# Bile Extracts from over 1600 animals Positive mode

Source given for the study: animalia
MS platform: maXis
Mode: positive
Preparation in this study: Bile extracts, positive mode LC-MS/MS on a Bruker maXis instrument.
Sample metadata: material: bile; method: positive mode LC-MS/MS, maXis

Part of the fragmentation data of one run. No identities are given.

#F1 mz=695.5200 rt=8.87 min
413.262 999; 695.522 797; 414.265 206; 431.266 116; 226.944 44; 226.980 35; 420.864 32

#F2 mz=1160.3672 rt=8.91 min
725.559 999; 726.557 440; 808.572 405; 809.582 196; 666.486 184; 184.073 158; 725.460 131; 727.578 106; 726.413 104; 782.562 92; 542.486 71; 727.530 68; 810.581 55; 667.481 53; 666.429 52; 146.971 51; 749.481 50; 782.505 47; 866.535 42; 787.599 42; 668.486 41; 725.327 41

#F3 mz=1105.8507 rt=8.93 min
184.072 999; 725.554 672; 666.484 339; 726.562 254; 725.485 209; 808.583 127; 703.583 102; 782.572 96; 667.493 89; 727.568 76; 749.516 69; 542.491 68; 625.527 58; 783.546 55; 184.024 54; 726.464 50; 810.512 49; 809.568 48; 809.621 46; 727.526 46; 543.490 43; 782.514 39

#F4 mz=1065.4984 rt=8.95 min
725.558 999; 184.074 382; 726.559 344; 808.570 219; 703.586 145; 809.595 110; 727.586 96; 666.474 91; 793.511 74; 808.506 71; 793.577 59; 726.442 50; 667.465 47; 929.526 43; 727.482 39; 794.562 39; 793.446 36; 1063.193 36; 850.565 36; 725.380 34; 729.587 31; 185.072 30

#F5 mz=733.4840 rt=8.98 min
279.083 999; 184.073 973; 297.093 653; 673.471 600; 730.522 443; 674.479 407; 353.158 323; 731.509 306; 235.080 295; 561.348 263; 158.965 255; 217.094 250; 233.079 209; 730.570 206; 239.091 198; 621.353 198; 207.103 193; 561.313 193; 280.092 191; 226.947 188; 622.367 170; 239.075 165

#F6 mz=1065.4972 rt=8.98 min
725.557 999; 184.071 568; 726.559 414; 666.480 399; 667.488 204; 808.568 166; 727.556 155; 726.468 85; 543.498 65; 749.504 65; 146.982 64; 782.545 59; 809.589 59; 726.390 52; 542.491 50; 793.545 49; 668.471 48; 894.526 47; 626.513 46; 725.378 41; 158.958 41; 861.511 40

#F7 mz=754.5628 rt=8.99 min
184.073 999; 542.488 184; 146.980 136; 666.487 121; 667.484 93; 725.546 70; 543.506 52; 185.073 40; 749.502 34; 697.474 32; 625.527 30

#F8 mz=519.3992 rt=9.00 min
519.399 999; 237.144 129; 478.358 52; 453.259 49; 477.347 45; 244.978 34; 192.075 28; 238.151 25; 479.351 23

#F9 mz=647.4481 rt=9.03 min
647.448 999; 535.320 308; 536.328 100; 213.072 94; 423.197 90; 537.313 71; 537.347 48; 453.269 43; 479.270 39; 193.050 36; 424.206 30; 135.000 28; 195.063 28; 222.068 27; 226.957 27; 216.928 26; 461.223 26; 645.450 26; 591.405 25; 513.217 24; 287.998 24; 477.289 24

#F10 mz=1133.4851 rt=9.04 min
725.552 999; 726.561 495; 808.546 119; 808.591 111; 184.074 72; 727.568 71; 794.556 67; 782.573 66; 809.591 62; 666.465 56; 793.546 56; 667.490 56; 861.541 54; 728.596 53; 726.452 45; 876.559 44; 784.573 42; 666.521 41; 782.301 36; 998.530 36; 727.496 34; 782.445 33

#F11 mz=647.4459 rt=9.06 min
647.448 999; 535.322 280; 213.076 190; 576.501 119; 536.342 117; 537.334 87; 423.187 77; 477.315 47; 536.305 41; 589.451 37; 590.455 35; 167.076 31; 578.503 29; 579.202 29; 535.241 29; 480.273 27; 644.432 27; 193.049 26; 195.051 26; 425.221 26; 213.045 25; 446.855 25

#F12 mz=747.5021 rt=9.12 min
747.497 999; 269.100 855; 251.089 565; 744.549 482; 745.539 332; 687.482 320; 184.070 286; 233.076 180; 575.358 159; 744.485 159; 744.423 137; 252.089 134; 200.948 130; 308.143 130; 745.481 105; 635.373 99; 572.379 94; 264.264 94; 205.093 85; 215.068 84; 463.235 79; 223.081 76

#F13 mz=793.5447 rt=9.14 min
666.481 999; 542.489 778; 725.555 660; 543.490 347; 726.560 336; 667.489 326; 146.982 279; 668.473 106; 727.568 83; 184.074 72; 544.493 71; 226.951 69; 146.951 50; 544.405 45; 668.433 43; 200.943 36; 613.486 33; 521.508 32; 164.992 31; 336.936 30

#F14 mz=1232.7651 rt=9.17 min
1157.697 999; 1158.691 734; 1232.781 579; 1118.635 415; 1159.726 308; 1175.715 213; 1198.790 199; 1156.661 190; 725.556 190; 1119.639 171; 1176.715 163; 1160.711 130; 1117.638 130; 1117.558 115; 726.565 114; 1157.526 100; 226.953 92; 1199.774 89; 1159.489 85; 1120.641 84; 1214.776 78; 1214.721 76

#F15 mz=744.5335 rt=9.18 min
744.535 999; 251.090 856; 269.106 449; 742.524 250; 308.143 184; 233.084 175; 632.425 171; 632.387 159; 687.478 159; 572.386 149; 269.063 129; 684.514 115; 685.531 113; 381.233 104; 633.427 104; 575.365 103; 223.103 97; 252.094 97; 635.378 97; 688.493 91; 572.353 88; 200.941 86

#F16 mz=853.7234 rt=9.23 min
184.070 999; 853.718 968; 725.562 223; 666.485 212; 232.902 200; 542.492 191; 783.569 157; 597.489 149; 782.559 140; 551.509 138; 600.519 111; 146.978 106; 300.894 103; 575.501 90; 226.952 85; 185.073 84; 669.482 82; 597.432 79; 787.484 76; 543.478 71; 577.503 69; 667.498 68

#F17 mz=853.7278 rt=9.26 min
853.724 999; 184.072 572; 146.981 287; 725.554 194; 597.477 189; 575.500 153; 666.487 141; 232.899 133; 300.900 116; 727.562 103; 542.493 102; 599.500 93; 577.528 91; 573.493 88; 783.573 87; 543.493 80; 723.481 76; 667.476 75; 164.922 73; 598.490 72; 782.570 63; 666.420 62

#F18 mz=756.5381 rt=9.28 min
184.072 999; 756.541 833; 320.147 228; 584.390 158; 696.521 137; 644.425 87; 274.141 79; 696.483 78; 321.153 69; 697.521 65; 226.950 65; 256.138 54; 302.140 49; 472.274 47; 185.076 42; 585.410 37; 146.981 36; 228.141 34; 542.486 32

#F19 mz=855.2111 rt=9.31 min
855.209 999; 542.486 40; 666.471 40; 725.556 36; 597.484 35; 146.978 32; 232.911 30; 355.060 29; 726.557 26; 223.064 26; 543.491 20; 572.459 19; 575.497 19; 573.486 18; 669.479 18; 667.493 18; 853.568 17; 371.111 16; 300.046 16; 725.483 15; 553.515 15; 358.081 15

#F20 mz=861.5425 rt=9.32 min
858.203 999; 666.485 959; 859.213 730; 542.486 702; 725.553 698; 857.215 483; 667.488 409; 726.563 325; 543.492 304; 146.975 212; 858.625 175; 859.096 126; 542.420 106; 801.568 100; 859.626 95; 727.569 85; 725.449 83; 184.076 80; 858.972 80; 311.120 74; 727.490 68; 858.014 68

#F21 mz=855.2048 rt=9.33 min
855.204 999; 853.660 47; 666.465 43; 146.981 42; 725.529 37; 355.075 31; 299.059 30; 542.498 22; 667.504 22; 359.034 20; 360.034 20; 357.076 19; 285.010 19; 184.072 18; 223.066 18; 783.576 16; 575.492 16; 669.360 15; 225.039 15; 361.015 15; 287.003 15; 543.488 15

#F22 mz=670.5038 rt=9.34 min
670.502 999; 558.372 385; 446.258 184; 559.391 128; 559.354 68; 200.950 52; 312.291 51; 558.282 48; 226.946 42; 447.254 39; 668.512 38; 428.239 32; 667.540 32; 334.124 31; 158.972 30; 603.983 28; 457.292 28; 202.127 27; 262.076 26; 247.092 26; 579.234 26; 123.102 25

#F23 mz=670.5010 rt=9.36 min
670.502 999; 558.384 310; 667.520 297; 446.251 248; 559.392 133; 667.574 128; 226.942 85; 668.478 82; 668.526 81; 134.999 60; 248.097 58; 560.373 57; 318.121 56; 447.226 56; 175.080 51; 328.237 50

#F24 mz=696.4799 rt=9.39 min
560.502 999; 561.506 338; 693.530 168; 694.522 96; 562.508 62

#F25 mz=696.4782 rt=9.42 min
560.497 999; 693.526 696; 694.527 438; 561.506 422; 562.514 98; 693.388 70; 411.275 54; 311.287 49; 412.281 35; 560.333 33

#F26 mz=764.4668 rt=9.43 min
184.073 999; 158.963 741; 226.953 537; 560.509 247; 623.514 134; 184.039 110; 561.479 90; 185.077 89; 561.506 80; 227.958 67; 200.954 62; 186.086 59; 762.588 55; 146.975 46; 624.513 45; 761.601 41; 95.085 40; 562.494 37; 560.239 37; 158.917 36; 699.619 35; 164.924 33

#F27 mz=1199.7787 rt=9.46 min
1199.782 999; 725.556 130; 794.574 71; 1197.718 67; 726.569 66; 1197.788 46; 809.616 40; 795.597 38; 812.511 36; 226.952 35; 464.889 28; 793.567 28; 666.479 27; 726.498 27; 808.579 26; 667.436 25; 794.501 25; 816.587 23; 808.528 22; 838.531 22; 281.064 22; 318.877 22

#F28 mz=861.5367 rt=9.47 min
794.613 999; 666.487 625; 795.624 497; 542.495 420; 725.555 416; 726.558 336; 667.486 206; 667.427 139; 727.550 114; 543.522 104; 725.489 103; 795.535 102; 796.612 99; 668.492 88; 146.970 87; 542.386 81; 797.662 72; 544.490 72; 158.962 66; 589.209 61; 858.182 53; 348.173 53

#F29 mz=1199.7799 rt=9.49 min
1199.779 999; 725.561 80; 726.538 41; 808.583 37; 726.579 30; 666.480 29; 731.436 28; 795.617 22; 794.596 20; 812.524 18; 1197.762 18; 900.598 17; 808.523 16; 884.565 16; 252.108 16; 725.449 15; 808.698 15; 724.803 15; 621.300 15

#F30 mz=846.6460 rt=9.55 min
846.648 999; 226.955 223; 783.583 150; 542.486 139; 216.920 118; 146.983 109; 723.486 107; 782.582 97; 336.924 86; 310.930 84; 184.077 83; 666.490 73; 844.603 73; 781.553 71; 665.526 70; 782.492 69; 185.040 64; 589.223 64; 600.504 64; 355.014 59; 367.248 59; 294.937 59

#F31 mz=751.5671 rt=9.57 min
751.569 999; 184.075 57; 469.311 56; 226.956 46; 158.963 42; 216.917 40; 709.377 28; 470.320 25; 146.959 24; 362.918 22; 226.926 22; 227.946 20; 271.929 20; 666.486 19; 148.930 18; 749.485 18; 614.482 17; 710.413 17; 249.246 17; 354.889 17

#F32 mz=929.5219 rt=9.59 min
725.555 999; 326.059 842; 666.478 664; 794.610 400; 667.478 308; 726.567 295; 627.534 288; 290.037 264; 542.483 258; 726.496 179; 226.949 174; 543.506 163; 795.616 162; 725.465 154; 308.051 151; 727.574 143; 206.026 137; 603.542 137; 668.488 134; 294.940 109; 270.974 107; 625.477 103

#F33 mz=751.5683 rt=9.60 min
751.572 999; 226.948 145; 216.919 112; 184.074 84; 200.951 71; 469.323 70; 709.393 65; 218.921 56; 362.914 45; 146.982 40; 548.021 40; 174.929 38; 383.138 37; 693.557 37; 577.489 36; 254.883 35; 200.888 34; 635.485 33

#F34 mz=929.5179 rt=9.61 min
725.554 999; 666.478 616; 726.557 439; 326.058 314; 542.478 308; 627.544 302; 667.484 296; 226.950 220; 146.984 180; 794.609 171; 327.053 165; 200.950 165; 290.041 164; 727.551 154; 220.037 152; 589.254 127; 543.513 127; 628.539 126; 668.495 120; 726.487 109; 158.957 103; 336.905 93

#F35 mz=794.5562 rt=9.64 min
666.483 999; 725.551 981; 542.487 843; 667.488 435; 726.566 367; 146.981 351; 543.492 258; 226.952 253; 668.495 163; 297.097 137; 727.580 133; 790.555 119; 725.452 114; 791.555 104; 453.258 103; 200.952 100; 158.962 95; 521.252 94; 792.552 91; 216.930 87; 134.998 84; 589.237 78

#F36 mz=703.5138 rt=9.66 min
184.071 999; 703.507 327; 226.951 71; 591.380 67; 185.075 59; 158.963 38

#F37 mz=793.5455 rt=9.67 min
666.484 999; 542.492 894; 725.557 748; 667.484 419; 726.546 367; 146.981 297; 543.487 269; 226.951 247; 521.254 137; 542.366 127; 790.552 121; 216.922 116; 589.239 107; 789.556 107; 789.512 104; 791.585 97; 521.195 94; 297.090 93; 667.407 88; 725.389 84; 666.306 83; 667.350 83

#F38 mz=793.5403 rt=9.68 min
666.479 999; 542.492 906; 725.551 749; 667.473 440; 226.950 381; 726.555 312; 543.484 291; 146.978 174; 521.252 151; 790.563 149; 727.531 143; 725.444 141; 184.075 109; 789.585 98; 279.084 96; 543.408 89; 270.979 82; 544.491 82; 791.552 82; 200.950 79; 589.228 79; 668.484 78

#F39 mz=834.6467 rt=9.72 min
834.643 999; 226.952 454; 146.982 293; 158.958 150; 362.923 144; 649.511 135; 832.612 125; 184.065 90; 216.915 77; 563.233 75; 200.954 62; 288.135 61; 250.174 60; 650.517 60; 627.444 59; 566.857 58; 200.938 55; 326.895 55; 649.440 54; 831.652 53; 203.165 53; 542.499 53

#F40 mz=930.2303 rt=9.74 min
930.234 999; 725.561 552; 666.485 406; 326.059 370; 726.561 223; 542.490 180; 667.479 148; 206.017 145; 226.950 92; 727.568 91; 628.524 82; 270.979 81; 628.552 80; 290.041 80; 627.532 80; 341.311 79; 808.629 78; 543.488 75; 808.581 72; 357.067 71; 290.000 65; 356.074 62

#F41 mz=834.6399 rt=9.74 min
834.642 999; 226.952 670; 158.964 182; 184.071 142; 146.978 119; 773.526 99; 362.923 94; 200.950 91; 270.991 84; 542.508 82; 649.509 81; 354.898 72; 184.032 70; 420.880 68; 430.904 67; 832.589 61; 650.521 59; 776.633 54; 699.160 53; 188.034 52; 431.287 51; 157.103 50

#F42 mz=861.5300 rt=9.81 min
666.479 999; 725.552 742; 542.488 721; 543.491 391; 667.478 375; 726.557 328; 146.981 301; 226.945 276; 542.442 176; 198.125 143; 453.263 139; 216.921 133; 200.958 112; 589.229 99; 200.941 96; 668.472 91; 590.218 90; 667.405 88; 158.952 84; 199.124 83; 726.490 82; 453.234 82

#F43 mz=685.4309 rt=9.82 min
685.431 999; 685.139 5

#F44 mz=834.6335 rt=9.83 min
834.641 999; 226.950 482; 158.965 154; 430.914 151; 173.078 135; 270.980 112; 294.940 101; 146.980 97; 216.916 97; 174.087 96; 649.533 83; 685.439 83; 831.607 83; 169.070 81; 184.067 74; 725.424 67; 687.430 66; 832.589 60; 171.101 56; 226.906 56; 559.512 56; 773.512 55

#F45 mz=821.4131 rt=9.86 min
685.435 999; 686.439 424; 226.947 338; 687.435 198; 158.966 137; 216.923 97; 161.101 88; 685.214 76; 818.575 76; 638.608 70; 362.925 62; 282.278 61; 270.981 57; 705.446 53; 686.327 50; 641.515 47; 161.063 47; 200.940 46; 284.998 43; 569.409 41; 120.988 41; 725.572 41

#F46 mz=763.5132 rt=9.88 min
184.070 999; 226.952 310; 101.067 147; 185.070 126; 200.953 122; 216.923 101; 158.967 84; 623.448 41; 623.504 40; 115.111 39; 132.090 39; 184.005 34; 406.983 32; 352.883 32; 102.073 32

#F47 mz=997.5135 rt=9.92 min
226.948 999; 725.553 714; 666.483 452; 726.574 255; 589.224 181; 667.494 171; 588.521 135; 146.981 132; 726.533 130; 336.928 121; 158.960 113; 294.926 113; 808.611 109; 270.983 94; 226.896 83; 295.923 83; 216.923 82; 218.921 80; 362.924 78; 430.867 78; 430.913 76; 420.891 75

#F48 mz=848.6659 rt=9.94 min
848.656 999; 146.981 112; 782.573 110; 226.951 90; 216.924 75; 723.496 56; 200.953 54; 185.111 50; 666.481 47; 577.519 45; 725.561 40; 666.450 39; 158.961 35; 579.196 35; 542.480 35; 726.550 32; 723.407 28; 135.000 28; 588.538 25; 846.535 25; 577.430 24; 783.531 24

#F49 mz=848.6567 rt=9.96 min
848.661 999; 216.921 41; 666.491 38; 723.490 37; 146.974 34; 226.949 31; 599.510 24; 782.562 24; 725.553 22; 521.248 19; 336.929 18; 484.334 17; 200.962 17; 542.498 17; 542.475 16; 588.483 16; 783.570 15; 521.202 15; 667.505 15; 789.487 14; 430.924 13; 422.887 13

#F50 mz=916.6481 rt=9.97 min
848.662 999; 849.667 411; 850.668 178; 848.558 161; 226.949 99; 849.549 76; 146.979 53; 782.536 50; 158.962 44; 914.660 37; 134.999 34; 870.648 34; 871.627 33; 351.093 33; 467.229 33; 851.595 32; 336.907 31; 725.521 31; 851.653 31

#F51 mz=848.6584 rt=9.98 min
848.659 999; 782.572 21; 146.979 15; 542.484 13; 484.327 13; 725.549 13; 723.479 12; 666.484 11; 226.947 10; 184.069 9; 216.919 7; 577.515 7; 203.051 7; 600.502 7; 437.178 6; 721.593 6; 686.606 6; 599.497 6; 724.474 5; 726.518 5

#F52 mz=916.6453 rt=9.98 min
848.662 999; 849.663 526; 850.660 189; 848.512 67; 851.662 45; 782.554 43; 351.104 40; 849.527 39

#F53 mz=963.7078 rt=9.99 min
963.716 999; 823.642 174; 824.636 165; 226.954 60; 310.280 51; 725.557 48; 270.977 48; 226.937 47; 685.439 47; 825.674 44; 960.607 43; 216.918 43; 666.476 42; 305.109 38; 542.476 37; 265.284 35; 326.057 35; 824.541 33; 822.645 32; 823.568 31; 448.936 30; 848.607 30

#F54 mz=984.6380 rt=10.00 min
848.654 999; 849.667 647; 850.669 230; 850.619 74; 782.572 73; 848.486 59; 849.513 42; 783.586 38; 851.692 33; 200.949 32; 851.642 31

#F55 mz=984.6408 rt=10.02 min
848.662 999; 849.663 466; 850.666 142; 849.534 50; 725.560 31; 848.474 31; 851.668 30

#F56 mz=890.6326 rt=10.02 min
822.646 999; 823.646 596; 824.652 203; 822.507 69; 823.504 46; 825.650 35; 844.606 34; 822.418 30

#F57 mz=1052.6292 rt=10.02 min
848.661 999; 849.659 524; 850.673 154; 848.558 146; 871.643 129; 870.619 127; 849.518 64; 872.655 50; 226.950 46; 871.565 42; 822.627 41; 848.435 40; 725.520 39; 782.587 38; 850.489 32; 870.479 31; 850.548 31; 726.548 30

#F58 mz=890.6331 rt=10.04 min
822.642 999; 823.642 434; 824.644 130; 822.451 39; 823.486 36

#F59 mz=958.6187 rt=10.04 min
822.640 999; 823.652 484; 824.662 160; 822.500 64; 955.776 47; 226.948 36

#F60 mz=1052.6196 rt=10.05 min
848.664 999; 849.664 576; 850.669 209; 870.650 204; 871.643 139; 849.551 103; 851.669 73; 848.493 65; 870.568 64; 850.528 59; 782.573 54; 226.954 50; 784.553 50; 158.962 47; 872.650 44; 823.604 40; 506.322 38; 822.642 37; 851.534 37; 723.496 34; 355.040 32; 848.769 30

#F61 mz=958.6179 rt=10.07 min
822.636 999; 823.639 535; 824.641 150; 955.785 33; 725.558 33; 823.416 32

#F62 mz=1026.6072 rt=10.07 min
822.643 999; 823.641 519; 844.633 174; 824.637 161; 845.615 77; 823.508 49; 825.656 37; 822.385 30

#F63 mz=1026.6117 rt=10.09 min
822.640 999; 823.648 560; 824.647 163; 844.629 135; 822.489 83; 845.619 76; 823.531 64; 846.615 49; 226.951 48; 158.961 48; 824.588 36; 823.466 30
